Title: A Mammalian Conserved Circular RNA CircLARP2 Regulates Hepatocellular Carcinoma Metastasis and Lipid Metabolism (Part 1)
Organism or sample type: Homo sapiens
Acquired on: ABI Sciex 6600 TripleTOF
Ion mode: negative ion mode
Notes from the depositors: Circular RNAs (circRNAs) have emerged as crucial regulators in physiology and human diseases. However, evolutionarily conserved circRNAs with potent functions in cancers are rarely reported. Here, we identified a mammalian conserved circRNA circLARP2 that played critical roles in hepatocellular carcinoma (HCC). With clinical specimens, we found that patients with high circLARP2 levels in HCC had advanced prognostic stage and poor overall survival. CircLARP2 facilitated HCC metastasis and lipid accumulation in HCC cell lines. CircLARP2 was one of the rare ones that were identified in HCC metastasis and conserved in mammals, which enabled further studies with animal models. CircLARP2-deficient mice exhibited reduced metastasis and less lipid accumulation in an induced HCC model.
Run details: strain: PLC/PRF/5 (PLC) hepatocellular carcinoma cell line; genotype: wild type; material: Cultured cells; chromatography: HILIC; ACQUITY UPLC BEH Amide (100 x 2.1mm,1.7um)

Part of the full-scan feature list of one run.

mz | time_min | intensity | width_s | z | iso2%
305.083 | 0.56 | 1.4e5 | 4 | - | -
215.869 | 0.75 | 4.4e5 | 4 | - | -
217.866 | 0.75 | 3.3e5 | 3 | - | -
209.834 | 0.77 | 1.2e6 | 4 | - | -
329.031 | 0.77 | 4.8e5 | 6 | 1 | -
265.852 | 0.77 | 3.5e5 | 4 | - | -
231.932 | 0.77 | 3.2e5 | 4 | - | -
256.995 | 0.77 | 1.6e5 | 3 | - | -
211.001 | 0.79 | 9.4e5 | 4 | - | -
272.796 | 0.80 | 1.2e6 | 5 | - | -
386.716 | 0.80 | 1.2e6 | 3 | - | -
218.104 | 0.80 | 1.2e6 | 6 | - | -
267.074 | 0.80 | 1.2e6 | 5 | - | -
208.845 | 0.80 | 1.1e6 | 4 | - | -
222.077 | 0.80 | 9.5e5 | 3 | - | -
212.839 | 0.80 | 7.4e5 | 5 | - | -
375.032 | 0.80 | 4.5e5 | 5 | - | -
236.079 | 0.80 | 2.0e5 | 8 | - | -
277.053 | 0.80 | 1.9e5 | 4 | - | -
242.081 | 0.80 | 1.6e5 | 8 | - | -
286.862 | 0.82 | 1.2e6 | 3 | - | -
357.056 | 0.82 | 1.1e6 | 4 | - | -
288.860 | 0.82 | 1.1e6 | 3 | - | -
243.063 | 0.82 | 8.0e5 | 6 | - | -
284.776 | 0.82 | 5.8e5 | 3 | - | -
295.066 | 0.82 | 4.8e5 | 4 | - | -
226.995 | 0.82 | 1.9e5 | 5 | - | -
273.128 | 0.82 | 1.4e5 | 5 | - | -
308.917 | 0.84 | 1.2e6 | 3 | - | -
225.062 | 0.84 | 1.2e6 | 5 | - | -
228.903 | 0.84 | 9.3e5 | 4 | - | -
240.929 | 0.84 | 8.9e5 | 4 | - | -
376.905 | 0.84 | 6.4e5 | 4 | - | -
230.900 | 0.84 | 6.4e5 | 3 | - | -
261.042 | 0.84 | 6.4e5 | 4 | - | -
282.060 | 0.84 | 6.3e5 | 3 | - | -
240.023 | 0.84 | 5.2e5 | 4 | - | -
227.078 | 0.84 | 4.9e5 | 5 | - | -
265.032 | 0.84 | 3.3e5 | 3 | - | -
289.103 | 0.84 | 2.2e5 | 6 | - | -
442.895 | 0.85 | 1.2e6 | 4 | - | -
588.900 | 0.85 | 1.1e6 | 3 | - | -
316.042 | 0.85 | 1.0e6 | 4 | - | -
202.049 | 0.85 | 9.2e5 | 5 | - | -
526.857 | 0.85 | 8.8e5 | 3 | - | -
322.894 | 0.85 | 7.9e5 | 4 | - | -
401.080 | 0.85 | 7.8e5 | 5 | - | -
458.870 | 0.85 | 7.7e5 | 3 | - | -
390.882 | 0.85 | 7.6e5 | 3 | - | -
384.030 | 0.85 | 7.0e5 | 4 | - | -
594.845 | 0.85 | 7.0e5 | 3 | - | -
656.888 | 0.85 | 5.8e5 | 4 | - | -
254.906 | 0.85 | 5.7e5 | 4 | - | -
402.038 | 0.85 | 4.9e5 | 3 | - | -
333.093 | 0.85 | 4.9e5 | 7 | - | -
339.059 | 0.85 | 4.9e5 | 4 | - | -
662.833 | 0.85 | 4.9e5 | 3 | - | -
232.060 | 0.85 | 4.9e5 | 5 | - | -
724.876 | 0.85 | 4.3e5 | 3 | - | -
216.031 | 0.85 | 4.1e5 | 5 | - | -
730.820 | 0.85 | 4.0e5 | 3 | - | -
324.891 | 0.85 | 3.7e5 | 3 | - | -
350.946 | 0.85 | 3.6e5 | 4 | - | -
289.069 | 0.85 | 3.6e5 | 6 | - | -
746.795 | 0.85 | 3.5e5 | 4 | - | -
407.046 | 0.85 | 3.1e5 | 3 | - | -
254.027 | 0.85 | 2.9e5 | 5 | - | -
460.867 | 0.85 | 2.6e5 | 3 | - | -
342.089 | 0.85 | 2.5e5 | 4 | - | -
782.834 | 0.85 | 2.5e5 | 6 | - | -
338.025 | 0.85 | 2.4e5 | 3 | - | -
486.922 | 0.85 | 2.3e5 | 3 | - | -
762.770 | 0.85 | 1.8e5 | 6 | - | -
830.757 | 0.85 | 1.7e5 | 6 | - | -
866.793 | 0.85 | 1.7e5 | 5 | - | -
282.959 | 0.85 | 1.6e5 | 6 | - | -
536.886 | 0.87 | 1.2e6 | 5 | - | -
360.976 | 0.87 | 9.1e5 | 5 | - | -
604.874 | 0.87 | 8.3e5 | 5 | - | -
416.885 | 0.87 | 8.1e5 | 6 | - | -
292.988 | 0.87 | 7.9e5 | 5 | - | -
356.123 | 0.87 | 7.9e5 | 4 | - | -
225.000 | 0.87 | 7.7e5 | 5 | - | -
204.067 | 0.87 | 6.3e5 | 6 | - | -
620.848 | 0.87 | 6.2e5 | 5 | - | -
202.109 | 0.87 | 5.3e5 | 8 | - | -
428.963 | 0.87 | 5.0e5 | 5 | - | -
444.937 | 0.87 | 5.0e5 | 5 | - | -
269.089 | 0.87 | 4.4e5 | 5 | - | -
740.849 | 0.87 | 4.3e5 | 4 | - | -
245.094 | 0.87 | 4.3e5 | 6 | - | -
824.811 | 0.87 | 4.1e5 | 4 | - | -
265.089 | 0.87 | 4.0e5 | 4 | - | -
512.925 | 0.87 | 3.9e5 | 5 | - | -
496.951 | 0.87 | 3.7e5 | 4 | - | -
264.029 | 0.87 | 3.7e5 | 5 | - | -
542.831 | 0.87 | 3.3e5 | 4 | - | -
648.900 | 0.87 | 3.2e5 | 4 | - | -
564.939 | 0.87 | 3.1e5 | 3 | - | -
258.099 | 0.87 | 2.6e5 | 5 | - | -
632.926 | 0.87 | 2.4e5 | 3 | - | -
474.844 | 0.87 | 2.3e5 | 6 | - | -
292.081 | 0.87 | 2.2e5 | 4 | - | -
322.014 | 0.87 | 2.2e5 | 4 | - | -
332.017 | 0.87 | 1.9e5 | 3 | - | -
654.845 | 0.87 | 1.8e5 | 4 | - | -
214.049 | 0.87 | 1.6e5 | 8 | - | -
570.884 | 0.87 | 1.5e5 | 5 | - | -
315.063 | 0.87 | 1.4e5 | 4 | - | -
366.921 | 0.87 | 1.4e5 | 7 | - | -
257.053 | 0.87 | 1.4e5 | 6 | - | -
544.828 | 0.87 | 1.3e5 | 4 | - | -
689.963 | 0.87 | 1.3e5 | 4 | - | -
272.055 | 0.87 | 1.1e5 | 5 | - | -
348.897 | 0.89 | 6.4e5 | 8 | - | -
258.024 | 0.89 | 6.1e5 | 5 | - | -
484.872 | 0.89 | 6.1e5 | 7 | - | -
552.860 | 0.89 | 5.9e5 | 6 | - | -
365.119 | 0.89 | 5.8e5 | 5 | - | -
376.949 | 0.89 | 5.2e5 | 5 | - | -
688.835 | 0.89 | 4.4e5 | 5 | - | -
664.874 | 0.89 | 3.5e5 | 5 | - | -
580.913 | 0.89 | 3.2e5 | 5 | - | -
287.141 | 0.89 | 2.9e5 | 5 | - | -
704.812 | 0.89 | 2.8e5 | 6 | - | -
459.093 | 0.89 | 2.5e5 | 4 | - | -
335.112 | 0.89 | 2.2e5 | 3 | - | -
772.799 | 0.89 | 2.2e5 | 6 | - | -
840.786 | 0.89 | 2.0e5 | 5 | - | -
868.838 | 0.89 | 1.8e5 | 4 | - | -
908.773 | 0.89 | 1.6e5 | 4 | - | -
884.812 | 0.89 | 1.5e5 | 4 | - | -
437.044 | 0.89 | 1.3e5 | 5 | - | -
405.976 | 0.89 | 1.3e5 | 5 | - | -
554.858 | 0.89 | 9.9e4 | 5 | - | -
307.113 | 0.89 | 9.8e4 | 4 | - | -
445.077 | 0.90 | 8.7e5 | 5 | 1 | 10
271.078 | 0.90 | 5.7e5 | 5 | - | -
280.909 | 0.90 | 3.7e5 | 8 | - | -
596.887 | 0.90 | 2.9e5 | 6 | - | -
460.911 | 0.90 | 2.0e5 | 7 | - | -
241.088 | 0.90 | 1.7e5 | 4 | - | -
732.863 | 0.90 | 1.6e5 | 5 | - | -
748.838 | 0.90 | 1.5e5 | 6 | - | -
575.111 | 0.90 | 1.3e5 | 7 | - | -
816.824 | 0.90 | 1.1e5 | 4 | - | -
242.177 | 0.92 | 4.1e5 | 6 | - | -
500.846 | 0.92 | 3.1e5 | 5 | - | -
528.899 | 0.92 | 2.9e5 | 5 | - | -
788.773 | 0.92 | 2.3e5 | 6 | - | -
680.848 | 0.92 | 2.2e5 | 4 | - | -
392.923 | 0.92 | 2.1e5 | 7 | - | -
652.796 | 0.92 | 2.1e5 | 4 | - | -
432.858 | 0.92 | 2.0e5 | 6 | - | -
764.809 | 0.92 | 1.7e5 | 3 | - | -
612.861 | 0.92 | 1.7e5 | 6 | - | -
544.874 | 0.92 | 1.4e5 | 9 | - | -
696.823 | 0.92 | 1.2e5 | 5 | - | -
364.871 | 0.94 | 1.8e5 | 5 | - | -
516.820 | 0.94 | 1.4e5 | 3 | - | -
249.024 | 0.96 | 8.7e5 | 7 | 1 | -
201.038 | 0.96 | 5.1e5 | 11 | - | -
225.056 | 0.96 | 3.8e5 | 6 | 1 | -
253.088 | 0.96 | 3.7e5 | 8 | 1 | -
232.044 | 0.96 | 2.6e5 | 7 | 1 | -
230.065 | 0.96 | 1.9e5 | 10 | - | -
299.100 | 0.96 | 1.9e5 | 6 | - | -
345.106 | 0.96 | 1.2e5 | 4 | - | -
265.876 | 0.98 | 1.7e5 | 5 | - | -
211.077 | 0.98 | 1.6e5 | 5 | - | -
223.077 | 0.98 | 1.4e5 | 9 | - | -
263.879 | 0.99 | 2.6e5 | 5 | - | -
211.041 | 0.99 | 1.9e5 | 6 | - | -
270.078 | 1.01 | 2.6e5 | 6 | - | -
237.093 | 1.01 | 2.6e5 | 6 | - | -
213.056 | 1.01 | 1.2e5 | 12 | - | -
464.279 | 1.01 | 1.0e5 | 6 | - | -
225.093 | 1.03 | 9.9e5 | 6 | 1 | -
374.247 | 1.03 | 9.0e5 | 7 | 1 | -
420.252 | 1.03 | 3.9e5 | 7 | 1 | -
298.073 | 1.03 | 1.4e5 | 9 | 1 | -
343.136 | 1.03 | 1.1e5 | 8 | 1 | -
223.041 | 1.05 | 1.7e5 | 5 | - | -
304.048 | 1.06 | 6.6e5 | 6 | 1 | 10
239.108 | 1.06 | 2.0e5 | 7 | 1 | -
218.983 | 1.10 | 3.7e5 | 59 | - | -
361.165 | 1.10 | 2.6e5 | 6 | 1 | -
333.137 | 1.10 | 2.0e5 | 7 | 1 | -
208.954 | 1.10 | 1.2e5 | 21 | - | -
236.106 | 1.12 | 9.2e5 | 5 | 1 | -
221.155 | 1.12 | 6.0e5 | 6 | 1 | -
239.072 | 1.12 | 5.2e5 | 6 | 1 | -
220.147 | 1.12 | 5.2e5 | 5 | - | -
239.130 | 1.12 | 4.8e5 | 5 | 1 | -
369.148 | 1.12 | 1.8e5 | 7 | - | -
297.154 | 1.12 | 1.5e5 | 8 | - | -
497.351 | 1.12 | 1.2e5 | 8 | - | -
351.136 | 1.12 | 1.1e5 | 6 | - | -
207.139 | 1.12 | 1.1e5 | 5 | - | -
465.292 | 1.12 | 9.9e4 | 7 | 1 | -
